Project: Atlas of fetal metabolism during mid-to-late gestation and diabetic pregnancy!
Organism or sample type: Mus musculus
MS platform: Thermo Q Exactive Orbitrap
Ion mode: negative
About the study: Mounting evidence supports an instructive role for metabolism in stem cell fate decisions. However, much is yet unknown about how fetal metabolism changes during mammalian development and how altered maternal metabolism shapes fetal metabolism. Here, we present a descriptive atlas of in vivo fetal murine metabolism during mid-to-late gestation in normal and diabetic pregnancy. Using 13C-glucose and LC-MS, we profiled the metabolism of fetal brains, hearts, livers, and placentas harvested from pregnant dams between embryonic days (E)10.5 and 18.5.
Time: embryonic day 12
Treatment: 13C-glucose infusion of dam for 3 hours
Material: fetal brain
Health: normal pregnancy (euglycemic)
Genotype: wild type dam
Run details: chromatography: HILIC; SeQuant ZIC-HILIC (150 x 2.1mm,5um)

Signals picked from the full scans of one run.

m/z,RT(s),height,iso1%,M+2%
165.9415,997,1.1e4,-,-
172.9685,1001,2.3e5,-,-
276.9246,1001,1.6e4,-,-
188.9528,1001,1.3e4,-,-
228.2034,1001,1.1e4,-,-
182.9789,1004,2.7e4,-,-
315.8837,1004,2.0e4,-,-
182.9809,1007,1.9e4,-,-
212.9488,1007,1.5e4,-,-
288.8936,1011,2.0e4,-,-
254.9294,1011,1.7e4,-,-
192.9741,1011,1.3e4,-,-
370.8910,1011,1.3e4,-,-
388.8518,1011,1.3e4,-,-
525.9702,1011,9.6e3,-,-
154.9579,1014,5.3e4,-,-
182.9960,1018,2.5e4,-,-
198.9478,1018,1.5e4,-,-
447.9935,1018,1.1e4,-,-
547.9518,1018,1.0e4,-,-
320.8888,1021,1.3e4,-,-
156.9413,1025,1.2e5,-,-
182.9369,1025,8.3e4,-,-
232.9480,1025,1.8e4,-,-
316.8805,1025,1.4e4,-,-
141.9646,1025,1.3e4,-,-
76.9897,1025,1.0e4,-,-
94.9819,1028,1.2e4,-,-
238.8897,1028,1.1e4,-,-
254.9176,1032,1.6e5,-,-
156.9065,1032,3.5e4,-,-
154.9704,1032,2.8e4,-,-
296.8808,1032,1.6e4,-,-
138.9811,1032,1.4e4,-,-
299.8618,1032,1.2e4,-,-
158.9070,1032,1.1e4,-,-
160.9081,1035,1.1e4,-,-
336.8662,1039,3.4e4,-,-
194.9627,1039,1.6e4,-,-
344.8508,1039,1.1e4,-,-
272.0173,1042,2.4e4,-,-
238.9470,1042,1.1e4,-,-
194.9506,1046,1.2e5,-,-
94.9820,1046,1.2e4,-,-
180.9564,1049,9.2e4,14,-
354.8766,1049,6.6e4,-,-
520.8061,1049,1.8e4,-,-
222.9134,1053,9.5e4,-,-
376.8584,1053,4.7e4,15,18
300.9025,1053,1.2e4,-,-
182.9984,1053,1.1e4,-,-
224.9463,1053,1.1e4,-,-
294.9099,1056,4.7e4,-,-
182.8989,1056,2.7e4,-,-
260.9221,1056,2.1e4,-,-
189.9569,1056,1.6e4,-,-
276.8998,1060,2.6e4,-,-
114.9498,1060,2.0e4,-,-
206.9358,1060,1.7e4,-,-
332.8717,1060,1.2e4,-,-
262.9064,1063,4.2e4,-,-
290.0277,1063,4.1e4,-,-
342.8710,1063,2.2e4,-,-
442.8286,1063,1.7e4,-,-
200.9399,1063,1.4e4,-,-
290.8868,1063,1.2e4,-,-
258.9463,1063,1.1e4,-,-
227.9142,1063,1.0e4,-,-
410.8219,1063,9.3e3,-,-
246.9284,1067,9.3e4,12,-
312.0095,1067,5.8e4,-,-
316.8914,1067,2.4e4,-,-
288.8852,1067,2.3e4,-,-
460.8406,1067,2.3e4,-,-
323.8723,1067,1.9e4,-,-
316.0430,1067,1.3e4,-,-
355.9989,1067,1.2e4,-,-
234.9556,1067,1.1e4,-,-
286.9208,1067,1.1e4,-,-
120.9947,1067,9.2e3,-,-
310.8759,1070,7.4e4,-,-
234.9433,1070,5.5e4,-,-
312.9001,1070,5.0e4,-,-
224.9141,1070,4.6e4,-,-
377.9808,1070,4.5e4,-,-
182.8959,1070,4.4e4,-,-
300.9149,1070,4.3e4,-,-
352.8921,1070,3.5e4,-,-
264.9070,1070,3.4e4,-,-
146.9641,1070,3.1e4,-,-
448.8345,1070,3.0e4,-,-
426.8523,1070,2.6e4,-,-
306.8956,1070,2.5e4,-,-
482.8228,1070,1.8e4,-,-
382.8630,1070,1.8e4,-,-
343.8687,1070,1.2e4,-,-
461.9629,1070,1.2e4,-,-
328.8771,1074,6.0e4,-,-
394.8479,1074,4.9e4,-,-
418.8639,1074,3.5e4,-,-
318.8864,1074,2.9e4,-,-
368.8661,1074,2.5e4,-,-
335.8810,1074,2.4e4,-,-
417.9731,1074,2.3e4,-,-
378.8712,1074,2.2e4,-,-
258.9078,1074,1.7e4,-,-
330.8788,1074,1.7e4,-,-
454.8377,1074,1.6e4,-,-
429.8349,1074,1.4e4,-,-
483.9442,1074,1.4e4,-,-
238.9116,1074,1.3e4,-,-
332.8992,1077,7.2e4,-,-
303.9007,1077,6.2e4,-,-
291.8936,1077,5.8e4,-,-
306.9201,1077,4.6e4,-,-
311.8894,1077,4.5e4,-,-
338.8826,1077,3.5e4,-,-
434.8398,1077,3.0e4,-,-
388.8630,1077,2.7e4,-,-
370.8704,1077,2.7e4,-,-
500.8108,1077,2.4e4,-,-
432.8555,1077,2.3e4,-,-
239.9280,1077,2.1e4,-,-
421.8481,1077,2.0e4,-,-
304.8997,1077,1.4e4,-,-
115.0495,1077,1.2e4,-,-
554.7983,1077,1.2e4,-,-
372.8912,1080,8.5e4,-,-
438.8627,1080,6.1e4,-,-
336.8867,1080,5.8e4,-,-
344.8749,1080,5.7e4,-,-
364.8709,1080,5.4e4,-,-
397.8569,1080,5.4e4,-,-
356.8830,1080,5.3e4,27,-
250.9190,1080,4.9e4,-,-
389.8676,1080,4.5e4,-,-
101.9791,1080,4.0e4,-,-
417.8536,1080,3.7e4,-,-
556.8028,1080,3.4e4,-,-
384.8736,1080,3.3e4,-,-
503.8209,1080,3.2e4,-,-
470.8347,1080,2.8e4,-,-
182.9444,1080,2.4e4,-,-
283.9048,1080,2.2e4,-,-
436.8423,1080,2.1e4,-,-
118.0072,1080,1.7e4,-,-
419.8643,1084,5.9e4,-,-
373.8832,1084,5.7e4,-,-
505.8311,1084,5.7e4,-,-
462.8464,1084,5.6e4,-,-
538.8174,1084,5.5e4,-,-
409.8648,1084,5.2e4,-,-
366.8834,1084,5.1e4,-,-
495.8323,1084,4.9e4,-,-
386.8784,1084,4.8e4,-,-
450.8392,1084,4.6e4,-,-
333.8967,1084,4.2e4,-,-
442.8497,1084,4.2e4,-,-
399.8679,1084,4.1e4,-,-
485.8354,1084,3.9e4,-,-
478.8545,1084,3.8e4,-,-
523.8164,1084,3.8e4,-,-
100.9752,1084,3.6e4,-,-
515.8281,1084,3.5e4,-,-
439.8600,1084,3.0e4,-,-
320.9014,1084,2.9e4,-,-
609.7846,1084,2.8e4,-,-
472.8469,1084,2.3e4,-,-
406.8676,1084,2.2e4,-,-
313.9006,1084,2.2e4,-,-
210.0789,1084,1.8e4,-,-
199.0960,1084,1.6e4,-,-
348.3855,1087,8.5e4,54,-
452.8497,1087,5.5e4,-,-
558.8132,1087,4.4e4,-,-
548.8138,1087,4.1e4,-,-
750.7468,1087,2.6e4,-,-
715.7505,1087,2.4e4,-,-
661.7726,1087,2.1e4,-,-
683.4351,1090,1.1e5,-,-
526.8245,1090,9.7e4,-,-
601.8010,1090,8.3e4,-,-
749.7561,1090,5.6e4,-,-
866.7108,1090,5.6e4,-,-
580.3086,1090,5.0e4,70,-
613.2942,1090,4.7e4,115,-
644.7812,1090,3.7e4,-,-
970.6755,1090,3.7e4,-,-
758.7480,1090,3.6e4,-,-
611.7950,1090,3.4e4,-,-
182.9786,1090,3.0e4,-,-
591.7987,1090,3.0e4,-,-
767.7437,1090,2.8e4,-,-
91.6370,1090,2.7e4,-,-
674.7936,1090,2.7e4,-,-
697.7634,1090,2.4e4,-,-
782.0701,1090,2.4e4,-,-
664.7767,1090,2.3e4,-,-
399.8813,1090,2.1e4,-,-
213.0766,1090,2.0e4,-,-
685.7695,1094,2.3e5,16,-
632.7878,1094,2.0e5,20,-
771.7386,1094,1.6e5,-,-
122.9797,1094,1.5e5,-,-
654.7834,1094,1.4e5,-,-
791.7346,1094,1.2e5,-,-
802.7361,1094,1.0e5,-,-
908.7015,1094,9.6e4,-,-
844.7165,1094,9.2e4,-,-
707.7649,1094,8.9e4,-,-
82.9729,1094,8.7e4,-,-
760.7466,1094,8.0e4,-,-
789.3990,1094,7.7e4,-,-
368.3815,1094,7.6e4,63,-
767.4097,1094,7.1e4,-,-
860.0410,1094,7.0e4,-,-
983.6668,1094,6.3e4,-,-
560.3126,1094,5.3e4,43,-
895.3625,1094,5.1e4,-,-
590.8114,1094,4.9e4,-,-
666.2764,1094,4.8e4,-,-
817.3922,1094,4.8e4,-,-
772.2399,1094,4.6e4,-,-
813.7279,1094,4.5e4,-,-
719.2584,1094,4.5e4,96,-
873.3744,1094,4.5e4,-,-
769.7655,1094,4.0e4,-,-
780.7566,1094,3.9e4,-,-
855.7188,1094,3.8e4,-,-
739.2540,1094,3.7e4,96,-
295.4035,1094,3.1e4,-,-
683.7685,1094,2.9e4,-,-
655.2842,1094,2.6e4,-,-
792.2368,1094,2.6e4,-,-
972.6736,1094,2.5e4,-,-
788.7327,1094,2.3e4,-,-
760.0872,1094,2.2e4,-,-
449.8581,1094,2.2e4,-,-
173.0801,1094,2.0e4,-,-
878.2024,1094,1.7e4,-,-
546.8214,1097,2.1e5,-,-
100.9942,1097,2.0e5,-,-
122.9503,1097,1.9e5,-,-
738.7520,1097,1.9e5,19,-
101.0107,1097,1.2e5,-,-
314.8981,1097,1.0e5,-,-
122.9700,1097,1.0e5,-,-
453.8473,1097,1.0e5,-,-
696.7735,1097,9.8e4,-,-
754.0779,1097,9.7e4,-,-
123.9998,1097,9.3e4,-,-
188.9650,1097,9.1e4,-,-
401.3674,1097,9.0e4,-,-
877.7020,1097,8.8e4,-,-
732.0880,1097,8.6e4,-,-
897.6998,1097,8.1e4,-,-
123.0017,1097,7.9e4,-,-
182.9544,1097,7.9e4,-,-
838.0516,1097,7.0e4,-,-
652.7857,1097,6.2e4,-,-
166.9786,1097,5.7e4,-,-
228.9669,1097,5.4e4,-,-
950.6822,1097,5.3e4,-,-
122.9738,1097,5.0e4,-,-
643.7923,1097,4.9e4,-,-
140.9940,1097,4.7e4,-,-
189.0061,1097,4.5e4,-,-
166.9480,1097,4.1e4,-,-
183.0233,1097,3.9e4,-,-
131.9660,1097,3.5e4,-,-
162.9802,1097,3.5e4,-,-
621.8116,1097,3.3e4,-,-
141.0207,1097,3.3e4,-,-
144.9921,1097,3.0e4,-,-
825.2215,1097,2.9e4,-,-
206.9796,1097,2.9e4,-,-
810.7270,1097,2.8e4,-,-
919.6915,1097,2.8e4,-,-
185.0328,1097,2.8e4,-,-
789.7317,1097,2.7e4,-,-
303.9076,1097,2.3e4,-,-
202.9508,1097,2.3e4,-,-
185.1166,1097,2.0e4,-,-
122.0230,1097,1.8e4,-,-
761.2455,1097,1.5e4,-,-
200.9556,1101,2.3e5,-,-
237.9306,1101,1.9e5,-,-
268.9229,1101,1.8e5,-,-
484.8475,1101,1.7e5,-,-
182.9867,1101,1.5e5,-,-
187.9535,1101,1.5e5,-,-
378.8837,1101,1.3e5,-,-
266.9277,1101,1.3e5,-,-
147.9609,1101,1.2e5,-,-
246.9409,1101,1.2e5,-,-
356.9019,1101,9.6e4,-,-
253.9256,1101,9.3e4,-,-
165.9715,1101,9.1e4,-,-
182.9342,1101,8.5e4,-,-
343.8944,1101,7.9e4,-,-
164.9762,1101,6.6e4,-,-
440.8837,1101,6.2e4,-,-
293.9179,1101,6.0e4,-,-
250.9382,1101,4.4e4,-,-
99.0410,1101,4.4e4,-,-
114.9995,1101,4.3e4,-,-
150.9607,1101,3.9e4,-,-
190.9531,1101,3.9e4,-,-
359.8895,1101,3.8e4,-,-
168.9712,1101,3.6e4,-,-
711.4273,1101,3.5e4,-,-
270.9410,1101,3.2e4,-,-
292.9070,1101,3.2e4,-,-
158.9869,1101,3.2e4,-,-
163.9923,1101,2.9e4,-,-
256.9251,1101,2.5e4,-,-
270.9773,1101,2.2e4,-,-
830.7274,1101,1.7e4,-,-
100.9950,1104,2.0e5,-,-
134.9837,1104,1.7e5,-,-
100.9873,1104,1.4e5,-,-
122.9707,1104,1.1e5,-,-
178.9737,1104,7.0e4,-,-
160.9629,1104,6.8e4,-,-
81.9893,1104,5.7e4,-,-
184.9926,1104,5.6e4,-,-
686.2726,1104,5.5e4,-,-
228.9556,1104,5.5e4,-,-
204.9688,1104,5.4e4,-,-
143.0307,1104,4.9e4,-,-
100.9696,1104,3.7e4,-,-
243.9791,1104,3.4e4,-,-
666.7774,1104,3.4e4,-,-
852.7092,1104,3.2e4,-,-
768.7316,1104,2.6e4,-,-
94.9889,1104,2.0e4,-,-
122.9511,1108,1.6e5,-,-
840.6946,1108,1.3e5,-,-
620.7799,1108,1.1e5,-,-
673.7617,1108,9.5e4,-,-
726.7436,1108,7.6e4,-,-
567.7979,1108,7.1e4,-,-
779.7257,1108,7.0e4,-,-
946.6579,1108,5.7e4,-,-
662.7695,1108,5.5e4,-,-
206.9156,1108,4.6e4,-,-
122.9842,1108,3.5e4,-,-
99.0046,1108,3.2e4,-,-
144.9534,1108,3.0e4,-,-
122.9471,1108,2.9e4,-,-
156.0648,1108,1.9e4,-,-
355.8708,1111,2.3e5,-,-
456.8317,1111,2.0e5,-,-
522.8027,1111,1.9e5,-,-
375.8667,1111,1.9e5,-,-
628.7666,1111,1.8e5,-,-
100.9961,1111,1.7e5,-,-
734.7313,1111,1.3e5,-,-
100.9881,1111,1.1e5,-,-
562.7951,1111,8.3e4,-,-
500.8217,1111,6.0e4,-,-
183.0276,1111,4.6e4,-,-
84.9890,1111,4.4e4,-,-
100.9985,1111,2.7e4,-,-
288.8941,1115,2.3e5,-,-
472.8054,1115,9.8e4,-,-
372.8757,1115,5.7e4,-,-
312.8736,1115,5.2e4,-,-
328.8861,1115,5.0e4,-,-
293.8971,1115,3.5e4,-,-
204.9439,1115,3.4e4,-,-
222.9221,1118,1.6e5,-,-
187.9326,1118,1.3e5,-,-
488.7795,1118,7.1e4,-,-
410.8316,1118,5.6e4,-,-
266.9122,1118,5.2e4,-,-
344.8600,1118,4.0e4,-,-
282.9014,1118,3.1e4,-,-
448.7872,1122,2.4e5,-,-
382.8158,1122,2.4e5,-,-
464.7607,1122,2.0e5,-,-
178.9323,1122,1.4e5,-,-
244.9302,1122,9.0e4,-,-
100.9737,1122,7.6e4,-,-
426.8051,1122,7.3e4,-,-
548.7430,1122,7.3e4,-,-
182.9545,1122,6.6e4,-,-
216.9290,1122,6.5e4,-,-
328.8475,1122,6.4e4,-,-
388.8498,1122,6.2e4,-,-
306.8656,1122,5.5e4,-,-
526.7602,1122,2.8e4,-,-
116.9447,1125,2.0e5,-,-
116.9908,1125,8.9e4,-,-
182.9368,1125,8.7e4,-,-
564.7165,1125,8.6e4,-,-
158.9483,1125,7.5e4,-,-
269.8786,1125,6.0e4,-,-
586.6983,1125,5.8e4,-,-
602.6718,1125,5.4e4,-,-
